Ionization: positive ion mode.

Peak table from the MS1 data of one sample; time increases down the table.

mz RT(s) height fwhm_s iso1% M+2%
599.157 203 3.3e1 5 - -
111.982 203 1.2e1 4 - -
159.970 204 1.1e1 6 - -
551.928 204 1.9e1 3 - -
110.021 204 1.3e1 2 - -
182.981 204 1.2e1 5 - -
112.020 207 9.6e0 7 - -
130.970 208 5.0e1 52 - -
158.004 209 2.7e1 3 - -
111.985 210 1.1e1 6 - -
612.147 211 2.0e1 6 - -
433.222 212 9.1e0 3 - -
130.163 212 9.1e0 5 - -
347.137 213 5.3e1 3 - -
117.094 213 2.9e1 3 - -
127.079 214 3.0e1 3 - -
114.971 214 1.3e1 10 - -
186.963 215 2.4e1 7 - -
159.966 215 1.2e1 8 - -
115.967 216 1.2e1 6 - -
145.930 216 1.1e1 2 - -
436.179 216 5.3e1 7 - -
1214.210 216 5.0e1 2 - -
635.078 216 3.1e1 4 - -
603.135 216 3.1e1 3 - -
614.138 216 2.8e1 4 - -
676.088 216 1.1e1 4 - -
604.149 216 9.1e0 3 - -
607.604 217 4.8e1 3 - -
436.172 217 4.7e1 11 - -
680.062 217 2.9e1 3 - -
609.106 217 2.4e1 2 - -
338.548 217 2.0e1 3 - -
100.509 217 1.2e1 20 - -
585.050 217 1.0e1 3 - -
501.106 217 9.1e0 5 - -
468.039 219 1.0e1 4 - -
130.012 220 1.2e1 7 - -
450.110 220 2.8e1 3 - -
130.007 220 1.2e1 7 - -
141.964 221 3.8e1 19 - -
111.988 221 1.5e1 6 - -
169.982 221 1.0e1 3 - -
147.047 222 1.4e1 4 - -
102.016 222 1.2e1 10 - -
743.211 223 3.8e1 3 - -
156.972 223 1.1e1 9 - -
114.973 223 1.1e1 8 - -
186.963 224 2.7e1 5 - -
407.170 225 1.7e1 6 - -
154.989 225 1.1e1 3 - -
265.160 227 4.5e1 2 - -
245.194 227 2.0e1 3 - -
681.078 228 5.1e1 3 - -
1795.384 228 4.3e1 2 - -
1183.288 228 2.9e1 4 - -
318.039 228 2.4e1 6 - -
724.061 228 1.9e1 4 - -
1213.224 228 1.6e1 2 - -
338.551 228 3.4e1 4 59 -
675.085 228 2.1e1 4 - -
619.101 228 2.0e1 5 - -
102.018 228 1.1e1 7 - -
177.060 229 3.3e1 3 - -
651.112 229 1.3e1 3 - -
338.046 229 1.0e1 3 - -
678.099 229 9.1e0 4 - -
407.169 231 2.3e1 6 - -
407.176 231 2.2e1 7 - -
680.079 232 3.3e1 3 - -
110.019 232 1.3e1 10 - -
601.128 233 1.0e1 4 - -
385.130 235 3.5e1 4 - -
627.160 235 3.1e1 5 - -
209.158 235 4.6e1 4 - -
612.898 235 3.2e1 4 - -
1273.250 235 1.7e1 3 - -
633.152 236 5.2e1 4 - -
349.148 236 1.3e1 5 - -
583.175 236 1.7e1 5 - -
640.278 238 2.6e1 3 - -
112.019 238 1.4e1 4 - -
111.020 238 2.9e1 14 - -
552.303 238 1.5e1 4 - -
141.964 239 2.7e1 17 - -
112.962 239 1.1e1 4 - -
186.961 240 3.2e1 38 - -
159.967 240 1.2e1 6 - -
115.969 240 1.0e1 6 - -
632.308 240 9.1e0 3 - -
130.970 241 5.2e1 16 - -
610.262 242 2.8e1 4 - -
652.810 242 4.7e1 4 - -
338.070 242 1.3e1 6 - -
653.828 243 1.3e1 4 - -
592.608 243 2.6e1 3 - -
619.065 244 5.0e1 3 - -
591.603 244 4.2e1 2 - -
1151.299 244 3.2e1 2 - -
452.231 244 2.1e1 3 - -
666.091 244 1.9e1 3 - -
635.125 244 1.1e1 3 - -
1521.275 244 2.4e1 2 - -
901.148 244 1.3e1 3 - -
959.145 245 2.0e1 3 - -
677.151 245 3.3e1 4 - -
727.208 245 3.3e1 4 55 -
436.011 247 2.6e1 6 - -
840.075 247 1.9e1 3 - -
141.961 247 2.7e1 8 - -
471.089 247 2.3e1 3 - -
111.024 248 2.7e1 5 - -
481.103 248 2.5e1 2 - -
130.013 248 1.2e1 5 - -
158.007 248 2.7e1 37 - -
139.026 248 1.1e1 5 - -
169.979 248 9.1e0 6 - -
691.657 249 1.3e1 3 - -
102.013 249 1.2e1 9 - -
145.936 249 1.1e1 6 - -
587.139 249 4.7e1 4 - -
128.953 249 4.1e1 6 - -
659.100 249 1.0e1 3 - -
619.075 250 4.1e1 3 - -
1129.301 250 3.2e1 3 - -
310.039 250 2.2e1 3 32 -
603.116 250 2.0e1 4 - -
1151.288 250 1.3e1 3 - -
604.093 250 1.0e1 4 - -
901.143 250 9.1e0 2 - -
618.066 250 4.2e1 4 - -
665.078 250 3.2e1 3 - -
1183.230 250 3.2e1 4 - -
592.121 250 2.9e1 4 - -
445.119 250 1.8e1 5 - -
551.150 251 2.0e1 2 - -
437.983 251 1.3e1 2 - -
110.021 251 1.1e1 5 - -
112.019 252 1.4e1 5 - -
648.068 253 1.6e1 3 - -
757.210 253 2.1e1 4 - -
594.152 253 1.8e1 4 - -
649.088 253 1.2e1 3 - -
581.155 254 1.7e1 7 - -
449.112 257 3.3e1 3 - -
757.229 257 1.2e1 3 - -
128.956 257 3.6e1 7 - -
529.051 257 2.7e1 4 - -
325.045 257 2.4e1 3 - -
653.090 257 1.6e1 3 - -
633.119 258 2.3e1 4 - -
340.073 258 1.0e1 7 - -
577.165 259 2.1e1 3 - -
171.998 259 1.2e1 6 - -
666.204 259 1.2e1 3 - -
279.172 260 1.6e1 3 - -
111.987 260 1.3e1 11 - -
115.968 260 1.1e1 4 - -
128.955 260 3.9e1 14 - -
141.964 260 3.6e1 13 - -
535.149 260 1.2e1 3 - -
112.020 261 1.4e1 4 - -
817.234 261 9.1e0 3 - -
593.149 261 2.2e1 7 - -
612.169 261 1.2e1 4 - -
154.992 262 1.3e1 10 - -
145.936 262 1.1e1 4 - -
536.232 263 2.2e1 3 - -
364.034 263 1.1e1 3 - -
105.036 263 4.9e1 3 - -
811.121 263 4.6e1 3 - -
407.058 263 1.9e1 2 - -
842.125 264 1.6e1 3 - -
665.101 264 1.4e1 5 - -
320.076 264 1.2e1 4 - -
843.134 265 1.7e1 4 - -
110.017 265 1.4e1 9 - -
177.058 265 1.3e1 5 - -
1381.374 265 1.2e1 2 - -
805.188 265 9.1e0 4 - -
1302.264 265 5.3e1 3 - -
841.137 265 5.0e1 3 - -
1465.282 265 3.8e1 3 - -
1305.278 265 2.6e1 2 - -
649.139 265 2.5e1 2 - -
559.062 265 2.3e1 3 - -
624.772 265 2.0e1 3 - -
421.067 265 1.7e1 3 53 -
1250.371 265 9.1e0 3 - -
786.191 266 3.2e1 4 - -
651.627 266 1.9e1 3 - -
678.598 266 1.3e1 4 - -
647.157 266 5.2e1 4 - -
579.161 267 2.6e1 4 - -
159.971 268 1.2e1 6 - -
114.972 268 1.7e1 9 - -
102.016 268 1.3e1 6 - -
611.162 269 3.4e1 6 - -
158.008 269 3.0e1 7 - -
130.009 269 2.0e1 10 - -
169.984 269 1.3e1 5 - -
612.152 269 1.0e1 4 - -
737.080 269 3.0e1 4 - -
249.121 269 1.1e1 3 - -
737.410 270 1.8e1 5 - -
496.224 270 1.2e1 7 - -
112.959 270 1.0e1 8 - -
154.992 270 1.0e1 7 - -
483.237 270 5.0e1 4 - -
145.931 270 1.1e1 12 - -
801.223 271 4.7e1 3 - -
715.144 271 2.4e1 3 - -
596.163 272 3.6e1 5 - -
111.022 272 3.5e1 10 - -
100.510 272 1.2e1 8 - -
155.000 273 1.1e1 5 - -
611.166 274 2.4e1 7 - -
758.199 275 4.4e1 4 - -
111.020 275 4.3e1 12 - -
609.186 275 2.2e1 4 - -
143.961 275 1.0e1 14 - -
186.960 275 4.2e1 7 - -
158.004 277 2.7e1 8 - -
363.144 277 1.6e1 4 - -
347.170 277 5.1e1 3 - -
141.964 278 3.4e1 21 - -
437.994 278 1.9e1 3 - -
169.977 279 1.1e1 9 - -
137.063 279 1.8e1 4 - -
669.168 280 4.2e1 4 - -
578.165 281 1.3e1 4 - -
289.990 281 2.9e1 4 - -
154.987 281 1.5e1 5 - -
277.028 281 1.4e1 3 - -
313.146 281 9.8e0 4 - -
100.509 282 1.2e1 3 - -
110.019 282 1.5e1 22 - -
110.021 283 1.0e1 3 - -
577.160 284 3.4e1 5 - -
287.064 284 1.3e1 3 - -
241.889 285 9.1e0 3 - -
186.957 285 3.8e1 8 - -
117.939 285 1.1e1 4 - -
158.006 286 2.6e1 11 - -
112.962 287 1.3e1 3 - -
581.158 287 9.1e0 4 - -
115.967 288 1.5e1 7 - -
130.013 288 1.3e1 9 - -
128.951 288 4.1e1 3 - -
758.347 290 2.4e1 3 - -
112.966 290 1.1e1 3 - -
833.220 291 3.4e1 5 - -
165.056 291 3.2e1 3 - -
111.983 291 1.9e1 8 - -
828.675 291 1.2e1 2 - -
679.092 291 3.7e1 3 - -
678.092 291 3.2e1 4 - -
815.203 291 3.0e1 3 - -
428.069 291 2.9e1 3 - -
195.069 291 2.2e1 3 - -
1571.402 292 3.2e1 3 - -
495.141 292 4.7e1 3 - -
793.203 292 3.5e1 5 - -
826.150 292 3.2e1 3 - -
1594.324 292 3.0e1 3 97 -
1541.412 292 2.3e1 2 - -
1294.365 292 1.9e1 3 - -
763.191 292 1.3e1 4 - -
112.960 292 1.0e1 5 - -
102.013 292 1.0e1 9 - -
827.132 293 2.8e1 5 - -
413.062 293 2.5e1 5 - -
649.096 293 2.0e1 5 - -
154.993 294 1.6e1 2 - -
509.128 295 4.8e1 2 - -
348.088 295 2.3e1 5 - -
111.983 295 1.8e1 9 - -
172.000 295 1.0e1 9 - -
463.129 296 2.4e1 4 - -
117.936 296 9.1e0 3 - -
596.286 296 2.0e1 3 - -
175.151 296 1.9e1 3 - -
114.971 297 1.4e1 4 - -
355.116 298 2.4e1 4 - -
495.142 299 2.3e1 2 - -
671.188 299 4.6e1 4 - -
347.081 299 3.9e1 5 - -
578.162 299 2.3e1 7 - -
672.200 299 2.1e1 3 - -
700.187 300 2.0e1 3 - -
117.941 300 1.2e1 4 - -
595.172 300 5.3e1 9 - -
771.220 300 4.0e1 3 - -
112.961 300 1.4e1 4 - -
130.011 301 1.7e1 4 - -
189.093 301 1.6e1 3 - -
102.017 301 1.2e1 11 - -
100.509 302 9.1e0 18 - -
493.135 302 2.5e1 4 - -
438.108 302 1.7e1 3 - -
371.215 302 1.5e1 4 - -
738.102 303 1.3e1 4 - -
331.092 303 1.7e1 4 - -
186.958 304 3.6e1 11 - -
341.140 304 1.1e1 3 - -
169.981 304 1.3e1 3 - -
111.020 305 4.8e1 37 - -
112.018 305 2.1e1 19 - -
115.968 305 1.7e1 15 - -
347.079 305 4.4e1 3 - -
509.132 305 4.1e1 4 - -
689.197 305 1.1e1 4 - -
307.106 307 2.4e1 4 - -
143.041 307 9.1e0 2 - -
177.059 307 1.4e1 3 - -
442.228 307 1.3e1 3 - -
479.129 307 1.3e1 3 - -
743.214 308 3.0e1 3 - -
803.219 308 2.6e1 3 - -
787.217 309 3.7e1 5 - -
145.934 309 1.2e1 4 - -
117.935 309 1.0e1 3 - -
158.006 309 2.5e1 16 - -
139.025 309 9.2e0 5 - -
799.182 311 1.7e1 5 - -
159.971 312 1.3e1 8 - -
503.198 312 3.2e1 3 - -
114.972 312 1.1e1 6 - -
156.972 313 1.2e1 3 - -
520.203 313 2.1e1 2 - -
357.137 313 1.9e1 3 - -
351.080 313 1.8e1 4 - -
130.010 313 1.7e1 5 - -
263.971 314 2.6e1 3 - -
105.037 314 2.0e1 3 - -
354.098 315 5.2e1 6 - -
123.046 315 1.4e1 4 - -
111.987 315 1.6e1 3 - -
141.961 317 2.5e1 4 - -
633.069 318 2.0e1 3 - -
112.961 318 1.2e1 13 - -
145.934 318 1.1e1 4 - -
1241.408 318 9.1e0 3 - -
829.185 318 3.1e1 6 - -
401.167 318 1.5e1 3 - -
758.218 318 1.4e1 4 - -
636.044 318 1.3e1 3 - -
159.963 318 1.2e1 3 - -
546.048 319 2.2e1 3 50 -
509.131 319 1.7e1 4 - -
114.974 320 1.2e1 4 - -
507.124 320 2.6e1 3 - -
845.214 320 2.4e1 3 - -
100.507 323 1.0e1 7 - -
102.014 324 1.3e1 8 - -
867.266 325 1.0e1 3 - -
114.971 326 1.3e1 4 - -
154.995 326 1.2e1 6 - -
491.125 328 2.7e1 3 - -
659.194 328 4.8e1 5 - -
660.211 329 2.1e1 4 - -
175.152 329 1.6e1 3 - -
100.509 329 1.2e1 11 - -
159.970 329 1.2e1 3 - -
744.211 330 4.9e1 3 - -
156.972 330 1.4e1 3 - -
331.081 331 3.8e1 3 - -
746.214 331 2.8e1 2 - -
495.150 331 2.6e1 5 - -
964.285 331 9.1e0 3 - -
771.204 332 1.7e1 3 - -
711.195 332 1.3e1 3 - -
130.010 332 1.3e1 7 - -
759.220 332 3.5e1 5 - -
790.153 332 2.0e1 4 - -
285.168 332 1.0e1 6 - -
117.962 332 9.1e0 3 - -
177.057 333 1.7e1 4 - -
835.274 334 1.4e1 5 - -
114.973 334 1.3e1 4 - -
801.222 334 4.3e1 3 - -
595.297 335 2.9e1 4 - -
433.247 335 3.1e1 2 36 -
145.933 337 1.3e1 8 - -
156.973 338 1.0e1 5 - -
660.195 339 3.9e1 4 - -
111.985 339 1.7e1 4 - -
563.290 339 1.3e1 3 - -
159.970 339 1.4e1 15 - -
112.965 339 1.3e1 8 - -
143.961 339 1.1e1 9 - -
111.521 339 9.1e0 15 - -
599.301 340 2.3e1 4 - -
115.967 340 1.8e1 2 - -
100.507 340 1.0e1 5 - -
186.959 340 4.3e1 19 - -
130.009 340 1.5e1 5 - -
568.188 341 1.5e1 4 - -
149.960 341 1.0e1 4 - -
567.177 342 5.0e1 3 - -
